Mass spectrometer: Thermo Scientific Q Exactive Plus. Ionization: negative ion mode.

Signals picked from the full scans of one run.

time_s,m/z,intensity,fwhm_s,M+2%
313,433.1144,1.5e5,5,-
314,194.0462,1.4e5,4,-
314,728.3415,1.1e5,3,-
314,258.0446,9.3e4,3,-
315,309.1196,1.6e5,3,-
315,282.0810,1.1e5,3,-
315,345.2035,1.1e5,5,-
315,492.1630,1.3e5,4,-
315,372.2143,1.1e5,4,-
315,358.1260,9.3e4,12,-
316,467.1973,9.3e4,4,-
316,337.1045,4.8e5,3,-
316,210.0774,3.4e5,4,-
316,245.0935,2.9e5,6,-
317,316.1516,8.3e5,4,2
317,287.1615,5.4e5,4,-
317,172.0982,3.7e5,5,-
317,243.1716,3.1e5,4,-
317,259.0726,2.5e5,3,-
317,385.1731,1.2e5,4,-
318,379.1474,3.2e5,4,-
319,513.2140,1.7e5,4,-
320,636.2096,1.4e5,3,-
320,445.2307,1.1e5,3,-
320,314.0887,9.3e4,4,-
320,724.3265,2.6e5,3,9
320,298.1412,1.5e5,4,-
320,478.2050,1.4e5,3,-
321,269.0419,7.0e5,4,-
321,213.0772,1.6e5,8,-
321,162.0563,1.3e5,3,-
321,266.0167,9.9e4,3,-
321,562.2736,5.1e5,3,4
321,260.1045,2.0e5,3,-
322,720.3317,4.5e5,4,10
322,112.9857,6.4e5,9,-
322,616.2088,5.6e5,3,6
322,151.0402,5.3e5,6,-
322,455.2040,4.7e5,4,-
322,375.1679,2.3e5,3,-
322,299.0711,1.8e5,4,-
323,352.0971,9.0e4,3,-
324,326.0886,1.4e5,3,-
324,188.0931,1.3e5,12,-
324,388.1182,8.8e4,3,-
324,397.1467,5.6e5,4,6
324,380.1566,4.7e5,4,-
324,334.1511,1.1e5,4,-
325,293.1510,7.2e5,3,-
325,273.0884,1.4e5,3,-
325,290.1150,1.4e5,3,-
325,353.0883,8.7e4,3,-
326,215.0829,6.1e5,4,-
326,324.1092,1.7e5,4,-
326,190.0512,1.7e5,4,-
326,169.9920,8.9e4,4,-
327,363.1091,2.4e5,2,-
327,137.0609,2.3e5,4,-
327,244.0466,2.0e5,4,-
327,227.0565,2.0e5,4,-
327,249.0384,1.3e5,4,-
327,222.0811,1.0e5,3,-
327,671.3376,8.8e4,3,-
327,286.1776,1.9e5,4,-
327,311.1142,1.6e5,3,-
327,262.1202,1.5e5,3,-
327,233.1034,1.5e5,3,-
327,135.0453,1.2e5,5,-
327,314.0887,1.1e5,3,-
328,201.0772,6.8e5,4,-
328,220.0619,1.4e5,4,-
328,933.9773,1.3e5,2,-
328,196.0255,1.1e5,5,-
329,367.1151,1.3e5,4,-
329,268.0831,1.2e5,7,-
329,245.0129,3.0e5,3,-
329,241.1198,2.2e5,4,-
329,263.1405,2.0e5,4,-
329,356.1831,1.9e5,12,-
329,520.2417,1.0e5,3,-
330,267.1354,6.9e5,4,-
330,307.0828,2.1e5,3,-
330,219.0279,1.8e5,4,-
330,293.0639,1.5e5,3,-
330,304.9786,1.0e5,5,-
330,112.9857,6.6e5,12,-
330,107.0503,3.1e5,4,-
331,181.0145,1.2e5,3,-
331,347.0921,2.3e5,3,-
331,298.1411,1.5e5,3,-
332,131.0715,1.9e5,6,-
332,289.1408,1.8e5,3,-
332,423.2254,1.5e5,17,-
332,239.1040,1.5e5,4,-
332,468.2204,1.4e5,6,-
332,224.0567,7.9e5,4,-
333,343.1989,1.6e5,7,-
334,229.1195,1.1e5,9,-
334,259.0728,2.9e5,3,-
334,267.0991,1.6e5,4,-
334,325.0866,1.4e5,5,-
336,322.0936,3.4e5,4,-
336,243.1717,5.2e5,4,-
336,331.1312,4.9e5,3,-
336,261.1248,4.6e5,30,-
336,267.1293,2.2e5,4,-
336,316.1881,1.8e5,4,-
337,391.1988,2.5e5,4,8
338,337.1044,9.1e4,3,-
338,236.0931,9.2e5,4,-
338,978.4561,9.3e4,3,-
339,202.1087,9.6e5,4,-
339,203.0928,4.5e5,4,-
339,344.1829,3.5e5,4,-
339,351.1565,1.1e5,4,-
339,460.2303,2.9e5,3,-
339,179.1192,1.8e5,3,-
339,94.0298,1.4e5,4,-
340,263.1040,2.5e5,3,18
340,245.0492,9.6e4,7,-
340,391.2091,9.2e4,3,-
340,211.0250,4.1e5,3,-
340,261.0883,2.1e5,6,-
340,359.2190,1.6e5,5,-
340,291.0878,1.5e5,3,-
340,280.1193,1.2e5,3,-
341,301.1770,8.0e5,3,-
341,233.0069,1.4e5,4,-
342,286.1775,1.3e5,4,-
342,331.1512,9.2e4,9,-
342,196.0618,9.0e4,16,-
342,391.1374,1.9e5,4,-
343,275.1041,1.9e5,4,-
343,730.8435,1.7e5,3,-
343,297.0860,1.3e5,3,-
343,459.2040,1.3e5,3,-
343,353.1456,1.2e5,3,-
343,437.1568,1.1e5,5,-
343,300.1932,1.3e5,5,-
344,236.0889,1.3e5,4,-
344,173.0934,5.6e5,4,-
344,365.0994,4.6e5,4,-
344,179.0353,2.4e5,4,-
345,399.1890,2.5e5,4,-
345,375.2140,1.2e5,8,-
345,337.1047,1.2e5,3,-
346,265.1198,4.2e5,5,-
346,501.1823,1.0e5,3,-
346,208.0619,2.8e5,3,-
346,297.1461,1.0e5,3,-
348,356.1257,1.6e5,3,-
348,231.0877,1.4e5,3,-
348,320.1256,1.0e5,3,-
348,322.0936,3.8e5,3,-
348,229.1196,1.4e5,3,-
349,230.1400,1.4e5,3,-
349,271.0828,9.5e4,3,-
349,225.0772,3.3e5,4,-
351,796.4088,1.2e5,3,-
351,315.1931,1.1e5,3,-
351,363.1204,3.2e5,3,-
351,401.2562,1.3e5,3,-
351,377.1248,2.7e5,3,-
351,359.2193,1.4e5,7,-
351,325.0730,1.0e5,3,-
352,304.1043,1.7e5,4,-
352,365.0993,4.1e5,3,3
352,227.1293,8.9e4,4,-
353,631.8056,8.9e4,3,-
354,237.1249,1.8e5,7,9
354,158.0825,1.5e5,7,-
355,504.1782,1.9e5,3,-
355,506.2361,1.7e5,3,-
356,421.1370,7.5e5,3,4
356,112.9857,6.6e5,26,-
356,438.1270,2.2e5,3,-
356,341.0677,1.9e5,3,-
356,375.1314,1.7e5,3,-
356,255.0888,1.1e5,3,-
356,204.0703,7.8e5,4,4
357,331.1515,5.4e5,3,3
357,239.0600,1.5e5,3,-
358,397.1720,1.1e5,6,-
358,617.3308,2.5e5,5,7
358,391.2091,1.4e5,3,-
358,364.1730,1.3e5,3,-
358,334.1403,1.3e5,5,-
359,182.0825,3.7e5,4,-
359,720.3315,1.8e5,3,9
359,302.1515,1.1e5,4,-
359,202.1089,9.8e4,5,-
360,333.1348,5.4e5,3,-
360,405.2246,2.6e5,4,-
360,220.0618,2.0e5,4,-
360,372.1237,1.5e5,3,-
360,396.1303,1.1e5,3,-
360,348.1669,4.2e5,4,9
360,328.1882,1.7e5,3,-
360,331.1767,1.4e5,4,-
360,232.0596,1.2e5,8,-
361,448.2305,1.5e5,3,-
361,855.9221,1.3e5,3,-
361,271.2031,1.1e5,2,-
362,243.1717,7.6e5,3,-
362,243.0813,2.2e5,3,-
362,254.1039,1.9e5,3,-
362,224.0568,1.8e5,3,-
363,389.1935,3.4e5,4,-
364,429.2068,2.0e5,3,-
364,287.1041,6.3e5,4,-
364,299.1252,1.0e5,4,-
365,285.1459,1.4e5,3,-
365,284.1256,9.7e4,3,-
367,486.2574,3.7e5,3,5
367,483.1890,1.7e5,4,-
367,241.1197,1.3e5,3,-
368,112.9857,6.3e5,7,-
368,623.1622,9.3e4,3,-
369,301.1772,4.4e5,3,-
369,269.1035,2.0e5,2,-
369,607.2839,1.8e5,2,7
369,217.1084,8.8e5,3,-
370,203.0929,2.2e5,3,-
370,222.0775,1.2e5,4,-
371,596.3055,3.4e5,3,7
371,519.2663,8.9e4,9,-
371,401.2560,1.8e5,3,-
371,158.0824,1.7e5,5,-
371,473.2245,1.1e5,3,-
372,277.1560,1.5e5,3,-
373,461.9970,4.9e5,5,10
373,445.0068,4.1e5,4,11
373,163.0403,3.2e5,17,-
373,432.9812,1.5e5,5,46
373,430.9843,1.3e5,4,-
373,395.0073,1.1e5,4,98
373,210.0774,1.1e5,4,-
373,482.0209,9.7e4,4,27
373,480.0239,8.7e4,4,-
374,196.0617,7.4e5,4,-
374,273.0884,5.1e5,3,-
374,300.1356,4.2e5,9,2
374,227.1292,2.5e5,3,-
374,251.1040,2.2e5,4,-
374,299.1503,1.2e5,4,-
374,527.0866,9.3e4,3,-
374,221.0458,1.7e5,4,-
374,321.1095,1.2e5,4,-
374,315.1929,9.4e4,4,-
374,281.0670,8.9e4,3,-
375,287.1039,1.8e5,3,-
375,85.0659,1.7e5,4,-
375,199.0589,1.6e5,4,-
375,290.1249,1.5e5,23,-
375,202.1097,1.2e5,4,-
375,357.2145,1.0e5,3,-
376,239.0564,1.9e5,3,-
377,244.0828,9.0e4,9,-
377,108.0453,2.5e5,3,-
377,352.1041,1.2e5,3,-
377,194.0824,1.1e5,4,-
377,356.1254,9.0e4,3,-
378,441.1982,1.1e5,7,-
379,392.1831,2.4e5,3,-
379,230.1036,1.9e5,4,-
379,299.1251,1.6e5,4,17
379,209.0821,9.9e4,3,-
379,325.1520,9.8e4,3,-
379,313.0569,1.7e5,3,-
380,321.1460,1.7e5,4,-
380,377.1358,5.1e5,3,3
380,652.7929,1.8e5,2,-
380,448.2305,1.5e5,3,-
380,478.2199,9.5e4,19,-
381,453.1885,9.5e4,4,-
382,283.0829,1.4e5,3,-
383,333.1351,1.5e5,3,-
384,182.0826,1.1e5,4,-
384,520.2517,1.7e5,3,-
384,230.1402,1.3e5,3,-
385,207.0778,2.5e5,3,-
385,503.2327,1.3e5,3,-
385,195.0778,1.2e5,3,-
385,164.0720,3.9e5,3,-
386,319.1303,1.2e5,3,-
387,215.1291,9.7e4,4,-
387,269.1036,9.0e4,4,-
387,449.2773,2.5e5,3,-
387,301.1772,1.2e5,3,-
387,375.1090,1.4e5,4,-
387,427.2338,1.4e5,4,-
389,308.0755,1.2e5,3,-
389,196.0981,1.1e5,3,-
389,245.1032,1.0e5,4,-
389,517.2505,1.8e5,3,-
390,330.2037,3.0e5,4,-
390,583.3464,1.3e5,3,-
390,440.2557,2.0e5,3,-
390,357.2146,1.5e5,5,-
390,267.1354,9.0e4,4,-
391,230.1037,2.8e5,3,-
392,201.1136,1.2e5,4,-
392,470.2050,8.9e4,4,-
392,239.0929,4.2e5,3,-
393,203.1293,1.3e5,3,-
393,353.1011,1.0e5,3,-
393,179.0353,9.5e4,5,-
393,165.0559,1.6e5,5,-
393,256.1196,9.1e4,4,-
393,115.0765,8.7e4,4,-
394,215.0929,6.8e5,3,-
396,112.9857,6.9e5,37,-
396,331.1192,2.0e5,3,-
396,394.1148,1.8e5,3,-
396,264.0881,1.7e5,3,-
396,316.1194,5.0e5,3,-
396,449.2774,2.5e5,3,-
396,300.1933,1.7e5,3,-
396,379.1151,1.5e5,3,-
396,403.2717,9.6e4,3,-
396,415.1880,1.9e5,3,-
396,276.0881,1.7e5,3,-
397,247.1191,8.5e5,3,-
397,229.1561,1.0e5,4,-
397,485.2246,1.0e5,7,-
397,341.0994,1.3e5,3,-
397,215.1292,1.2e5,4,-
398,253.1086,1.3e5,3,-
398,229.1085,1.6e5,4,-
398,189.0772,1.5e5,3,-
398,334.1666,1.6e5,2,-
399,403.2090,8.6e5,3,3
400,522.1671,1.1e5,3,-
401,591.2713,3.4e5,3,6
401,373.1772,3.4e5,9,-
401,344.2195,9.1e4,5,-
402,238.0726,9.7e4,4,-
402,277.1561,5.5e5,4,-
402,294.0988,5.1e5,4,-
402,247.1554,2.3e5,3,-
402,357.2148,1.4e5,3,-
403,439.2089,2.6e5,7,5
403,377.1245,1.2e5,4,-
403,332.1621,1.1e5,15,-
403,444.1881,9.3e4,3,-
404,520.2516,7.7e5,3,5
404,265.1198,6.8e5,5,2
404,241.1085,1.4e5,3,-
404,333.0985,9.9e4,3,-
405,330.2038,1.7e5,3,-
405,371.2192,1.6e5,3,-
406,561.2768,2.6e5,3,-
406,658.2881,1.9e5,4,8
406,202.1088,1.5e5,4,-
406,426.1787,1.2e5,3,-
407,392.1832,6.9e5,3,3
407,163.0403,4.9e5,7,-
407,401.1570,1.2e5,3,-
408,217.1084,6.3e5,3,-
408,585.3260,3.8e5,3,6
409,344.1144,1.2e5,3,-
409,379.2355,9.5e4,3,-
409,492.2569,1.6e5,3,-
410,396.1303,5.8e5,3,3
410,294.0988,4.9e5,3,-
410,377.1247,1.5e5,3,-
410,192.0670,9.1e4,3,-
410,300.1933,1.7e5,3,-
411,314.2091,2.0e5,3,-
411,311.0779,1.0e5,4,-
411,227.1293,1.0e5,9,-
411,403.2091,1.5e5,3,7
411,385.0570,1.5e5,3,-
411,214.1088,1.3e5,12,-
413,427.2202,1.4e5,3,-
413,222.0776,1.2e5,3,-
413,529.2507,1.0e5,7,-
414,384.1417,2.6e5,5,-
414,367.1515,2.6e5,6,-
414,659.2722,2.5e5,4,9
414,259.1455,1.7e5,6,-
414,246.0887,1.7e5,3,-
415,540.2570,4.7e5,3,6
415,645.2566,4.3e5,4,7
415,374.1725,2.4e5,3,-
415,512.3096,1.4e5,3,-
415,203.0830,9.2e4,3,-
415,539.2002,8.8e4,3,-
416,111.0816,1.6e5,3,-
416,955.9449,1.1e5,4,-
417,247.1190,1.7e5,3,-
417,261.1346,3.2e5,4,26
417,607.2409,2.5e5,4,7
417,358.1986,1.2e5,3,-
417,456.1449,1.0e5,3,-
418,196.0981,5.8e5,4,-
419,476.2617,4.2e5,3,6
419,303.0988,1.2e5,4,-
419,386.1393,1.1e5,4,-
419,608.3138,1.1e5,3,-
